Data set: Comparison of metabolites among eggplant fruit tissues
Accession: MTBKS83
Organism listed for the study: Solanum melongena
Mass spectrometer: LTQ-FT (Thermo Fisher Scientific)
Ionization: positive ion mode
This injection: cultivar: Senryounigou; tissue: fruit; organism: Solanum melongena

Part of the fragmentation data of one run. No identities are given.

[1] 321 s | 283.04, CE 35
130.19;1.6% 147.18;22.8% 148.20;1.1% 185.10;100.0% 186.19;3.5%

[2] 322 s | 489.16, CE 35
147.20;3.3% 175.00;1.0% 214.67;7.0% 216.22;1.7% 292.98;20.4% 294.33;2.7% 332.87;6.4% 334.90;2.3% 348.87;5.1% 350.81;42.3% 351.81;3.8% 352.91;60.5% 354.86;9.3% 373.63;1.1% 388.95;2.0% 390.92;100.0% 391.94;5.1% 405.96;3.8%

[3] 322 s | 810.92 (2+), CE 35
666.18;22.8% 679.87;36.3% 680.51;29.7% 712.70;4.5% 722.39;10.3% 723.04;11.0% 727.67;7.9% 736.63;100.0% 737.49;18.8% 788.02;15.6% 793.68;6.1% 994.52;4.1% 1066.61;5.0% 1164.79;21.0% 1165.66;9.2% 1166.54;4.9% 1221.56;4.4% 1222.78;11.0%

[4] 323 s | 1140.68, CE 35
879.56;1.7% 894.33;1.8% 914.62;1.6% 1010.55;4.9% 1011.52;2.3% 1012.58;1.9% 1053.53;3.2% 1054.55;3.3% 1081.65;100.0% 1082.65;57.1% 1083.63;20.6% 1084.65;5.2% 1111.69;3.1% 1112.58;2.5% 1121.69;39.3% 1122.71;23.5% 1123.64;8.9% 1124.68;3.3%

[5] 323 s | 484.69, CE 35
212.91;5.3% 348.77;100.0% 349.85;2.0%

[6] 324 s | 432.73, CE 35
332.92;1.7% 334.86;1.4% 386.74;100.0%

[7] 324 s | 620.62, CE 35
348.88;3.1% 484.68;100.0% 485.69;2.2% 488.74;1.1% 522.60;3.9%

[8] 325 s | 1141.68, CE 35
914.62;1.4% 915.50;1.4% 1010.68;4.8% 1011.59;2.2% 1053.55;2.4% 1054.77;3.1% 1055.75;1.8% 1081.60;100.0% 1082.67;72.8% 1083.64;24.4% 1084.73;7.4% 1085.74;2.1% 1111.78;2.8% 1112.69;1.2% 1121.68;34.6% 1122.67;22.8% 1123.68;10.8% 1124.58;2.4%

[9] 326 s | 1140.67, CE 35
879.45;1.6% 914.58;1.1% 1010.57;4.1% 1011.54;2.1% 1012.60;1.8% 1053.64;3.6% 1054.63;1.7% 1077.63;1.4% 1081.64;100.0% 1082.66;57.0% 1083.63;20.9% 1084.72;6.6% 1111.52;1.1% 1112.84;1.0% 1121.69;39.4% 1122.67;20.8% 1123.64;10.2% 1124.79;2.0%

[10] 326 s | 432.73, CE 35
223.12;1.5% 386.78;100.0%

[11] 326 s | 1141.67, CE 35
914.51;2.4% 1010.56;3.7% 1011.60;3.0% 1012.64;1.2% 1053.64;3.9% 1054.71;3.1% 1056.55;1.0% 1077.66;1.3% 1081.60;100.0% 1082.65;59.2% 1083.64;22.9% 1084.71;6.3% 1111.61;3.1% 1112.73;1.2% 1121.66;35.4% 1122.65;24.5% 1123.67;10.5% 1124.73;3.0%

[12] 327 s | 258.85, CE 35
134.48;1.1% 154.42;1.5% 185.26;1.5% 189.24;1.1% 212.91;100.0% 218.00;1.1% 239.91;1.1% 242.73;1.2%

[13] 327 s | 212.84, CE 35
125.03;2.3% 126.03;1.7% 127.06;2.9% 128.14;2.5% 136.05;2.8% 167.18;3.3% 169.19;1.9% 172.22;1.1% 177.43;1.4% 178.08;2.9% 183.12;1.4% 193.57;6.1% 194.27;8.3% 195.22;26.4% 196.11;100.0%

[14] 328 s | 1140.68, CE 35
879.64;1.8% 914.65;2.9% 970.14;2.7% 1010.63;4.2% 1011.61;2.4% 1053.98;6.8% 1054.89;1.2% 1055.77;1.2% 1081.65;100.0% 1082.72;58.7% 1083.64;24.1% 1084.67;6.5% 1111.57;2.2% 1112.62;3.4% 1121.73;36.1% 1122.70;22.2% 1123.72;8.1% 1124.63;2.7%

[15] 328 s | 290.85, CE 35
123.05;2.5% 206.83;100.0% 207.94;2.2%

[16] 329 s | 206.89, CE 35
122.91;100.0% 123.90;1.1%

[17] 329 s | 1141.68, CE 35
1010.71;5.0% 1011.75;2.6% 1012.65;1.3% 1053.65;4.7% 1054.62;3.3% 1055.67;1.9% 1056.53;1.3% 1081.67;100.0% 1082.65;62.9% 1083.64;28.0% 1084.63;8.2% 1085.68;1.4% 1111.80;2.9% 1112.76;2.2% 1121.68;39.1% 1122.65;24.9% 1123.66;11.6% 1124.71;3.2%

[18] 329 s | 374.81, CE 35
290.76;100.0% 307.99;18.8% 314.92;2.7%

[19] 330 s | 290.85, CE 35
123.07;2.8% 206.88;100.0% 207.96;2.0%

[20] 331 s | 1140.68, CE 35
915.66;1.1% 1010.63;5.4% 1011.56;4.0% 1053.91;4.6% 1054.78;1.4% 1055.68;1.8% 1081.63;100.0% 1082.67;54.1% 1083.63;19.0% 1084.59;6.6% 1111.66;2.7% 1112.73;1.7% 1121.68;31.9% 1122.66;18.2% 1123.65;7.2% 1124.67;2.4%

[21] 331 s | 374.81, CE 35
290.83;100.0% 308.00;12.7% 314.91;4.5%

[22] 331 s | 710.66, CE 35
290.89;9.9% 374.84;3.5% 458.53;28.8% 502.65;3.5% 542.47;100.0% 543.47;3.9% 544.63;10.8% 566.76;3.8% 574.55;4.1% 590.61;3.9% 604.40;20.5% 623.87;1.6% 624.89;1.6% 626.40;31.2% 627.59;3.4% 646.44;2.9% 650.65;9.6% 664.75;1.7%

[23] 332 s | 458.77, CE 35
206.93;17.2% 290.78;100.0% 291.92;1.1% 374.66;26.2% 398.86;2.9%

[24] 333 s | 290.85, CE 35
123.05;2.9% 206.90;100.0% 207.98;2.1%

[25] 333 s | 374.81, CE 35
213.05;1.3% 290.79;100.0% 308.03;10.2% 314.98;4.3%

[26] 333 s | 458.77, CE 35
206.93;16.1% 290.79;100.0% 291.84;1.4% 374.65;26.9% 398.87;1.9%

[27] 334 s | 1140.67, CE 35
879.53;1.7% 914.71;2.2% 915.69;1.6% 1008.58;1.7% 1010.63;5.2% 1011.75;3.0% 1053.64;4.9% 1054.71;3.8% 1055.70;1.6% 1081.62;100.0% 1082.69;56.6% 1083.67;21.4% 1084.65;5.8% 1111.73;2.5% 1121.67;36.9% 1122.71;24.7% 1123.70;8.2% 1124.65;3.2%

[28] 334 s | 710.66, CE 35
290.90;12.6% 374.65;3.0% 458.53;28.1% 520.45;1.2% 542.50;100.0% 543.60;3.9% 544.69;5.6% 566.73;1.2% 574.29;2.2% 590.68;2.0% 604.48;12.6% 624.92;1.5% 625.81;5.1% 626.46;23.5% 627.52;2.2% 646.49;2.4% 650.55;4.5% 664.49;1.8%

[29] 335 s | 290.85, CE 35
123.01;3.3% 206.85;100.0% 208.01;2.2%

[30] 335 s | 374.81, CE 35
212.89;1.0% 290.77;100.0% 308.09;6.3% 314.98;1.7%

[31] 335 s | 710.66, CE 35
206.94;1.2% 290.90;9.9% 374.57;2.4% 458.49;29.2% 490.70;1.2% 542.52;100.0% 543.64;2.9% 544.53;4.1% 574.49;2.9% 604.39;8.2% 624.04;1.1% 624.85;1.3% 625.75;3.8% 626.39;24.5% 627.51;1.9% 646.45;2.7% 650.58;2.1% 664.55;1.6%

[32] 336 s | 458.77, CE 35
206.92;16.1% 290.76;100.0% 291.84;1.6% 374.62;23.3% 398.82;1.1%

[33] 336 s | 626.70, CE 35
290.89;4.7% 374.57;1.6% 458.56;19.7% 490.65;1.4% 520.63;2.9% 542.48;100.0% 543.54;2.9% 580.01;1.1% 580.62;2.0% 607.34;1.4%

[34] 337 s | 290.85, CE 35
123.07;2.8% 206.96;100.0% 207.87;1.6%

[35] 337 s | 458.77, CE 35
206.90;16.5% 290.80;100.0% 291.97;1.4% 374.63;23.5%

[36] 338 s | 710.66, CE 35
290.85;10.0% 374.75;3.6% 458.53;30.9% 459.80;1.3% 542.53;100.0% 543.53;3.1% 544.32;1.3% 574.49;1.1% 604.59;3.1% 624.56;5.9% 625.76;3.7% 626.36;22.4% 662.43;2.7% 664.47;2.6%

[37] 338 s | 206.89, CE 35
122.97;100.0% 124.02;1.5%

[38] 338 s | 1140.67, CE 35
879.59;1.5% 1008.30;2.0% 1010.44;5.7% 1011.60;1.8% 1012.61;2.0% 1053.65;3.6% 1054.89;3.1% 1081.65;100.0% 1082.66;60.1% 1083.67;21.7% 1084.63;5.6% 1092.02;2.7% 1111.65;2.7% 1112.56;1.9% 1121.68;38.1% 1122.67;20.7% 1123.63;6.9% 1124.72;2.4%

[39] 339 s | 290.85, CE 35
123.05;2.5% 206.94;100.0% 208.01;2.1%

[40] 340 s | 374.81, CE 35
290.75;100.0% 308.03;4.9%

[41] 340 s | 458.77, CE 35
206.87;15.0% 290.81;100.0% 291.97;1.8% 374.60;24.9%

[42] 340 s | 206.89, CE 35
122.95;100.0% 124.04;1.3%

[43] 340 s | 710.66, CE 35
290.90;12.4% 374.75;3.3% 458.53;24.7% 459.47;2.1% 498.67;1.6% 540.70;2.7% 542.44;100.0% 543.61;2.9% 579.67;1.7% 624.61;7.3% 625.72;10.0% 626.42;25.4% 627.23;1.6% 662.52;6.1% 663.60;2.1% 664.48;3.5% 685.78;1.6% 687.28;3.3%

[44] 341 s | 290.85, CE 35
123.06;2.9% 206.98;100.0% 208.01;2.0% 251.11;1.5% 252.15;1.8% 253.10;3.8%

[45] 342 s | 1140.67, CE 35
879.45;1.7% 880.40;1.1% 914.53;1.7% 1010.58;3.9% 1011.80;2.0% 1037.82;1.7% 1053.61;2.7% 1054.67;2.7% 1081.67;100.0% 1082.65;58.9% 1083.65;22.3% 1084.67;6.5% 1111.64;2.6% 1112.68;2.1% 1121.72;34.9% 1122.76;24.5% 1123.75;8.9% 1124.68;2.0%

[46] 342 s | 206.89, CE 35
122.95;100.0% 124.00;1.3%

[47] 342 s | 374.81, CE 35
290.81;17.2% 308.02;100.0% 328.05;1.1% 328.91;3.0%

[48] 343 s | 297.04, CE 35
122.92;2.7% 223.01;1.2% 251.12;100.0% 252.10;2.9%

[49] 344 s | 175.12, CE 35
60.05;39.7% 61.18;1.4% 70.13;6.7% 72.17;1.2% 112.15;4.6% 113.16;1.8% 114.18;3.3% 115.40;3.4% 116.08;42.8% 117.06;2.4% 123.16;1.0% 130.13;27.1% 131.19;1.5% 140.15;18.7% 141.02;4.6% 157.11;43.4% 158.12;100.0% 159.16;9.8%

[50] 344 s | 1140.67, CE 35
879.63;1.8% 880.42;1.1% 914.58;1.3% 1010.60;4.2% 1011.68;2.6% 1012.72;1.1% 1053.68;3.9% 1054.62;2.8% 1055.83;1.4% 1081.66;100.0% 1082.63;58.6% 1083.66;23.9% 1084.73;6.3% 1111.66;2.4% 1121.64;40.1% 1122.65;23.2% 1123.65;8.1% 1124.73;2.9%

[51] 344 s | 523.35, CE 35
157.96;1.1% 175.22;34.2% 176.42;1.4% 251.04;2.6% 292.04;3.4% 341.05;1.8% 342.17;1.5% 347.09;1.2% 349.07;100.0% 350.21;6.2% 352.07;1.3% 381.14;2.8% 389.76;1.4% 390.88;5.7% 391.92;1.9% 486.79;1.2% 505.68;1.1%

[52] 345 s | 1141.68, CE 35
914.54;1.4% 1010.61;3.9% 1011.64;2.4% 1053.54;3.5% 1054.60;2.4% 1055.71;1.2% 1081.70;100.0% 1082.69;58.5% 1083.66;23.9% 1084.63;7.0% 1085.74;1.3% 1111.66;2.1% 1112.72;1.4% 1121.70;31.6% 1122.74;24.6% 1123.69;8.2% 1124.60;3.3%

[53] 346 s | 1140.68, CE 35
914.57;2.1% 915.57;1.7% 1010.61;4.6% 1011.68;2.5% 1012.67;1.3% 1053.70;4.6% 1055.73;1.3% 1056.82;1.4% 1081.65;100.0% 1082.67;53.6% 1083.59;21.9% 1084.61;6.7% 1111.59;2.1% 1112.62;1.3% 1121.70;35.9% 1122.67;24.1% 1123.66;9.5% 1124.69;1.8%

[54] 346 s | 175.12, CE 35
60.16;35.7% 70.11;4.9% 112.14;6.7% 113.15;1.4% 114.19;2.9% 115.10;2.1% 116.19;40.5% 117.18;2.2% 123.05;1.0% 130.20;27.4% 131.23;2.6% 140.22;21.3% 141.16;4.4% 157.17;53.3% 158.15;100.0% 159.20;17.3%

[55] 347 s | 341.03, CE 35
209.01;100.0% 324.23;2.4%

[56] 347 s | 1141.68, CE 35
879.40;1.7% 897.22;1.1% 914.65;1.5% 1010.57;3.7% 1011.52;4.4% 1053.56;3.3% 1054.62;3.0% 1081.66;100.0% 1082.70;59.8% 1083.65;24.8% 1084.71;6.1% 1085.73;1.2% 1111.63;1.4% 1112.63;1.7% 1121.70;36.4% 1122.67;23.2% 1123.66;12.6% 1124.78;1.8%

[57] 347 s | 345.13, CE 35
133.07;1.6% 209.06;1.3% 210.97;11.2% 212.43;13.1% 213.19;100.0% 276.10;1.8% 277.11;1.2% 282.14;1.0% 298.22;1.6% 326.19;1.4% 327.14;3.2%

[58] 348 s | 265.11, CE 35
87.11;1.2% 133.07;100.0%

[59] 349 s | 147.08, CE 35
101.16;1.6% 130.07;100.0% 131.08;5.5%

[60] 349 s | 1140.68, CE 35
897.53;1.0% 915.63;1.1% 1010.61;5.1% 1011.81;3.2% 1012.63;2.4% 1037.49;1.1% 1053.67;3.6% 1054.67;2.6% 1081.66;100.0% 1082.68;59.8% 1083.61;23.6% 1084.57;6.7% 1111.74;3.6% 1112.65;1.6% 1121.65;42.5% 1122.67;25.0% 1123.61;8.9% 1124.57;2.8%

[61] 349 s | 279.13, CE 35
130.20;1.3% 147.16;100.0% 149.08;2.0% 204.93;6.0% 235.32;1.5% 249.30;2.2% 260.16;3.4%

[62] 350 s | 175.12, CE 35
60.05;28.5% 70.20;4.3% 72.20;1.1% 112.12;6.3% 113.08;2.6% 114.09;2.8% 115.25;1.7% 116.09;32.8% 117.17;1.8% 123.19;1.5% 130.09;26.9% 131.10;3.4% 140.07;20.9% 141.17;3.8% 156.16;1.2% 157.14;48.8% 158.12;100.0% 159.18;9.4%

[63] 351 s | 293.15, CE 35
130.17;3.1% 147.25;100.0%

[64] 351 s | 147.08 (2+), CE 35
101.20;1.5% 130.01;100.0% 131.06;4.6%

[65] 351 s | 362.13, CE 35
130.17;1.3% 147.19;5.9% 198.15;5.4% 216.10;100.0%

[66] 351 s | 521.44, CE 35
268.27;24.4% 348.70;19.5% 373.90;35.4% 375.52;100.0% 376.22;25.5% 381.15;24.0% 423.06;39.1%

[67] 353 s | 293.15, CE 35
130.08;4.4% 147.05;100.0%

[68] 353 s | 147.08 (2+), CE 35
101.14;1.5% 130.11;100.0% 131.09;5.7%

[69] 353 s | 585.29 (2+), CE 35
325.20;69.4% 352.48;74.7% 371.16;36.2% 437.79;48.2% 567.71;100.0%

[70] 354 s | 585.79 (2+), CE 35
292.56;100.0% 294.16;12.6% 342.32;13.7% 362.34;12.6% 439.40;32.1% 464.62;29.8% 568.22;81.9% 569.28;11.5%

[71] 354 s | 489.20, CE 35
147.19;100.0% 344.21;3.1%

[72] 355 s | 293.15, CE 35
130.15;3.4% 147.21;100.0%

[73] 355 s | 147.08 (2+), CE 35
101.22;1.6% 130.06;100.0% 131.12;4.7%

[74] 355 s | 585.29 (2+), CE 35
345.34;37.2% 437.34;60.1% 468.73;54.6% 481.30;100.0% 486.11;32.2%
